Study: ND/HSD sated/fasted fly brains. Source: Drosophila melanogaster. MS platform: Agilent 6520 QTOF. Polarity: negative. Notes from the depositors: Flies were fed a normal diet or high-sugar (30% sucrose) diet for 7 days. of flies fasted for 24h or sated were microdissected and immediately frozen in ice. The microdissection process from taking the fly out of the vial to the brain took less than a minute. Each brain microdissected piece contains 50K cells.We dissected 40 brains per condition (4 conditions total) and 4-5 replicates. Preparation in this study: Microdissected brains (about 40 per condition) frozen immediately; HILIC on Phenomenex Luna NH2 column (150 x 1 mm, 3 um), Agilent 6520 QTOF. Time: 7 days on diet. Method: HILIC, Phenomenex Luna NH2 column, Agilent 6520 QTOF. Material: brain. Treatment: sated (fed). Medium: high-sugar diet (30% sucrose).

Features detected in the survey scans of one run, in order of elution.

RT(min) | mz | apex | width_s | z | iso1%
11.31 | 766.808 | 1.7e3 | 10 | - | -
11.31 | 200.932 | 1.4e3 | 12 | - | -
11.31 | 460.888 | 1.3e3 | 15 | - | -
11.31 | 676.824 | 1.3e3 | 6 | - | -
11.31 | 354.929 | 1.1e3 | 10 | - | -
11.33 | 782.787 | 1.3e3 | 7 | - | -
11.33 | 588.965 | 9.8e2 | 9 | - | -
11.35 | 668.967 | 3.4e3 | 9 | - | -
11.35 | 462.967 | 2.3e3 | 21 | - | -
11.35 | 282.936 | 2.1e3 | 23 | - | -
11.35 | 626.874 | 1.9e3 | 9 | - | -
11.35 | 588.883 | 1.7e3 | 12 | - | -
11.35 | 239.012 | 1.6e3 | 23 | - | -
11.35 | 544.963 | 1.5e3 | 21 | - | -
11.35 | 462.882 | 1.2e3 | 8 | - | -
11.36 | 924.743 | 1.1e3 | 14 | - | -
11.38 | 322.967 | 3.1e3 | 20 | - | -
11.38 | 404.969 | 3.0e3 | 19 | - | -
11.38 | 726.852 | 3.0e3 | 14 | - | -
11.38 | 552.031 | 2.4e3 | 13 | - | -
11.38 | 306.936 | 2.3e3 | 14 | - | -
11.38 | 542.932 | 2.3e3 | 16 | - | -
11.38 | 198.890 | 2.2e3 | 20 | - | -
11.38 | 614.984 | 2.0e3 | 8 | - | -
11.38 | 506.853 | 1.6e3 | 19 | - | -
11.38 | 342.929 | 1.4e3 | 19 | - | -
11.38 | 880.015 | 1.3e3 | 4 | - | -
11.38 | 948.815 | 1.2e3 | 12 | - | -
11.38 | 462.845 | 1.1e3 | 13 | - | -
11.38 | 822.716 | 1.1e3 | 8 | - | -
11.38 | 424.851 | 9.1e2 | 8 | - | -
11.40 | 504.893 | 3.1e3 | 23 | - | -
11.40 | 446.026 | 2.6e3 | 23 | - | -
11.40 | 298.967 | 2.3e3 | 23 | - | -
11.40 | 420.897 | 2.3e3 | 12 | - | -
11.40 | 784.824 | 2.1e3 | 12 | - | -
11.40 | 174.974 | 1.7e3 | 13 | - | -
11.40 | 520.922 | 1.7e3 | 9 | - | -
11.40 | 520.841 | 1.5e3 | 8 | - | -
11.40 | 424.975 | 1.3e3 | 20 | - | -
11.41 | 154.944 | 2.8e3 | 14 | - | -
11.41 | 176.981 | 2.7e3 | 20 | - | -
11.41 | 560.814 | 2.5e3 | 20 | - | -
11.41 | 282.891 | 2.2e3 | 20 | - | -
11.41 | 200.971 | 1.9e3 | 20 | - | -
11.41 | 866.778 | 1.8e3 | 9 | - | -
11.41 | 486.971 | 1.7e3 | 19 | - | -
11.41 | 238.966 | 1.5e3 | 16 | - | -
11.41 | 224.021 | 1.4e3 | 19 | - | -
11.41 | 544.926 | 1.4e3 | 13 | - | -
11.41 | 842.747 | 1.3e3 | 8 | - | -
11.41 | 634.736 | 1.3e3 | 9 | - | -
11.41 | 117.069 | 1.2e3 | 19 | - | -
11.41 | 224.933 | 1.2e3 | 13 | - | -
11.43 | 364.893 | 3.1e3 | 20 | - | -
11.43 | 610.981 | 2.9e3 | 14 | - | -
11.43 | 536.853 | 2.9e3 | 20 | - | -
11.43 | 480.809 | 2.8e3 | 27 | - | -
11.43 | 462.929 | 2.7e3 | 19 | - | -
11.43 | 702.846 | 2.6e3 | 15 | - | -
11.43 | 380.926 | 2.4e3 | 20 | - | -
11.43 | 445.985 | 2.1e3 | 20 | - | -
11.43 | 704.802 | 1.7e3 | 10 | - | -
11.43 | 646.888 | 1.4e3 | 8 | - | -
11.43 | 255.231 | 1.4e3 | 12 | - | -
11.43 | 200.887 | 1.4e3 | 20 | - | -
11.43 | 736.741 | 1.4e3 | 7 | - | -
11.43 | 676.720 | 1.2e3 | 9 | - | -
11.43 | 818.709 | 1.1e3 | 12 | - | -
11.43 | 588.931 | 1.1e3 | 11 | - | -
11.43 | 99.006 | 1.0e3 | 10 | - | -
11.43 | 794.698 | 9.4e2 | 4 | - | -
11.45 | 280.939 | 3.2e3 | 23 | - | -
11.45 | 214.091 | 3.2e3 | 14 | - | -
11.45 | 560.849 | 2.4e3 | 12 | - | -
11.45 | 154.987 | 2.3e3 | 12 | - | -
11.45 | 201.015 | 2.2e3 | 23 | - | -
11.45 | 422.893 | 2.1e3 | 23 | - | -
11.45 | 374.890 | 1.9e3 | 9 | - | -
11.45 | 356.923 | 1.6e3 | 14 | - | -
11.45 | 398.851 | 1.3e3 | 9 | - | -
11.45 | 552.722 | 1.1e3 | 7 | - | -
11.48 | 620.770 | 2.8e3 | 20 | - | -
11.48 | 374.844 | 2.4e3 | 8 | - | -
11.48 | 420.855 | 2.3e3 | 20 | - | -
11.48 | 808.813 | 1.6e3 | 6 | - | -
11.48 | 212.020 | 1.3e3 | 9 | - | -
11.48 | 662.757 | 1.2e3 | 14 | - | -
11.48 | 260.842 | 1.1e3 | 8 | - | -
11.48 | 365.980 | 8.9e2 | 9 | - | -
11.50 | 620.851 | 3.0e3 | 16 | - | -
11.50 | 422.852 | 2.2e3 | 25 | - | -
11.50 | 518.804 | 1.7e3 | 20 | - | -
11.50 | 520.882 | 1.5e3 | 16 | - | -
11.50 | 460.847 | 1.3e3 | 14 | - | -
11.50 | 486.891 | 1.1e3 | 9 | - | -
11.51 | 436.886 | 2.0e3 | 14 | - | -
11.51 | 174.930 | 1.9e3 | 17 | - | -
11.51 | 542.853 | 1.9e3 | 12 | - | -
11.51 | 494.844 | 1.4e3 | 19 | - | -
11.53 | 504.855 | 3.2e3 | 20 | - | -
11.53 | 232.907 | 2.5e3 | 6 | - | -
11.53 | 622.768 | 2.2e3 | 7 | - | -
11.53 | 540.849 | 2.0e3 | 20 | - | -
11.53 | 496.841 | 1.9e3 | 13 | - | -
11.53 | 564.808 | 1.6e3 | 12 | - | -
11.53 | 590.641 | 1.4e3 | 15 | - | -
11.53 | 350.801 | 1.3e3 | 7 | - | -
11.53 | 176.927 | 1.3e3 | 18 | - | -
11.53 | 346.019 | 1.0e3 | 5 | - | -
11.55 | 562.811 | 3.2e3 | 20 | - | -
11.55 | 338.853 | 2.4e3 | 20 | - | -
11.55 | 372.850 | 2.3e3 | 5 | - | -
11.55 | 564.892 | 1.7e3 | 17 | - | -
11.55 | 600.787 | 1.6e3 | 6 | - | -
11.55 | 472.796 | 1.6e3 | 18 | - | -
11.55 | 556.719 | 1.2e3 | 5 | - | -
11.55 | 658.590 | 1.0e3 | 7 | - | -
11.55 | 247.035 | 9.8e2 | 5 | - | -
11.56 | 298.922 | 3.3e3 | 20 | - | -
11.56 | 248.836 | 3.1e3 | 19 | - | -
11.56 | 234.885 | 2.8e3 | 20 | - | -
11.56 | 274.877 | 2.7e3 | 20 | - | -
11.56 | 478.812 | 2.5e3 | 25 | - | -
11.56 | 96.921 | 2.3e3 | 20 | - | -
11.56 | 514.725 | 1.8e3 | 20 | - | -
11.56 | 536.769 | 1.8e3 | 20 | - | -
11.56 | 414.836 | 1.7e3 | 6 | - | -
11.56 | 458.846 | 1.6e3 | 20 | - | -
11.56 | 578.758 | 1.5e3 | 12 | - | -
11.56 | 576.763 | 1.5e3 | 11 | - | -
11.56 | 400.888 | 1.5e3 | 13 | - | -
11.56 | 207.067 | 1.4e3 | 7 | - | -
11.56 | 454.770 | 1.4e3 | 27 | - | -
11.56 | 472.714 | 1.3e3 | 24 | - | -
11.56 | 554.714 | 1.3e3 | 8 | - | -
11.56 | 512.726 | 1.1e3 | 16 | - | -
11.56 | 886.470 | 9.8e2 | 7 | - | -
11.56 | 376.761 | 9.7e2 | 12 | - | -
11.58 | 596.808 | 2.8e3 | 27 | - | -
11.58 | 514.808 | 2.8e3 | 20 | - | -
11.58 | 722.493 | 2.5e3 | 6 | - | -
11.58 | 340.850 | 2.4e3 | 20 | - | -
11.58 | 705.989 | 1.9e3 | 20 | - | -
11.58 | 456.767 | 1.9e3 | 16 | - | -
11.58 | 594.806 | 1.9e3 | 15 | - | -
11.58 | 572.763 | 1.9e3 | 12 | - | -
11.58 | 512.807 | 1.8e3 | 20 | - | -
11.58 | 574.681 | 1.8e3 | 7 | - | -
11.58 | 434.721 | 1.7e3 | 19 | - | -
11.58 | 588.641 | 1.6e3 | 9 | - | -
11.58 | 540.763 | 1.6e3 | 19 | - | -
11.58 | 660.753 | 1.6e3 | 7 | - | -
11.58 | 356.881 | 1.6e3 | 20 | - | -
11.58 | 532.680 | 1.5e3 | 10 | - | -
11.58 | 544.636 | 1.4e3 | 7 | - | -
11.58 | 412.837 | 1.2e3 | 6 | - | -
11.58 | 482.808 | 1.2e3 | 20 | - | -
11.58 | 372.767 | 1.1e3 | 12 | - | -
11.60 | 256.849 | 3.5e3 | 20 | - | -
11.60 | 314.808 | 2.4e3 | 20 | - | -
11.60 | 454.851 | 2.4e3 | 27 | - | -
11.60 | 438.884 | 2.0e3 | 25 | - | -
11.60 | 572.683 | 1.8e3 | 12 | - | -
11.60 | 632.697 | 1.8e3 | 8 | - | -
11.60 | 668.552 | 1.5e3 | 5 | - | -
11.60 | 376.841 | 1.5e3 | 8 | - | -
11.60 | 764.514 | 1.5e3 | 6 | - | -
11.60 | 592.636 | 1.4e3 | 8 | - | -
11.60 | 466.721 | 1.3e3 | 11 | - | -
11.60 | 117.974 | 1.3e3 | 19 | - | -
11.60 | 540.654 | 1.3e3 | 9 | - | -
11.60 | 458.767 | 1.2e3 | 9 | - | -
11.60 | 470.798 | 1.2e3 | 9 | - | -
11.60 | 474.711 | 1.1e3 | 14 | - | -
11.61 | 434.848 | 1.2e3 | 8 | - | -
11.63 | 316.804 | 3.2e3 | 20 | - | -
11.63 | 374.846 | 2.8e3 | 11 | - | -
11.63 | 432.723 | 2.4e3 | 24 | - | -
11.63 | 552.637 | 2.3e3 | 13 | - | -
11.63 | 780.482 | 1.7e3 | 9 | - | -
11.63 | 398.809 | 1.6e3 | 20 | - | -
11.63 | 414.841 | 1.6e3 | 15 | - | -
11.63 | 354.883 | 1.6e3 | 16 | - | -
11.63 | 318.803 | 1.6e3 | 13 | - | -
11.63 | 470.715 | 1.5e3 | 20 | - | -
11.63 | 468.718 | 1.3e3 | 15 | - | -
11.63 | 494.672 | 1.3e3 | 17 | - | -
11.63 | 488.763 | 1.2e3 | 18 | - | -
11.63 | 276.874 | 9.8e2 | 12 | - | -
11.65 | 526.941 | 2.8e3 | 16 | - | -
11.65 | 485.012 | 2.6e3 | 9 | - | -
11.65 | 620.800 | 2.5e3 | 11 | - | -
11.65 | 490.718 | 2.5e3 | 9 | - | -
11.65 | 552.669 | 2.5e3 | 9 | - | -
11.65 | 454.890 | 2.3e3 | 9 | - | -
11.65 | 432.762 | 2.2e3 | 9 | - | -
11.65 | 318.929 | 2.1e3 | 9 | - | -
11.65 | 181.052 | 2.1e3 | 13 | - | -
11.65 | 252.874 | 2.0e3 | 9 | - | -
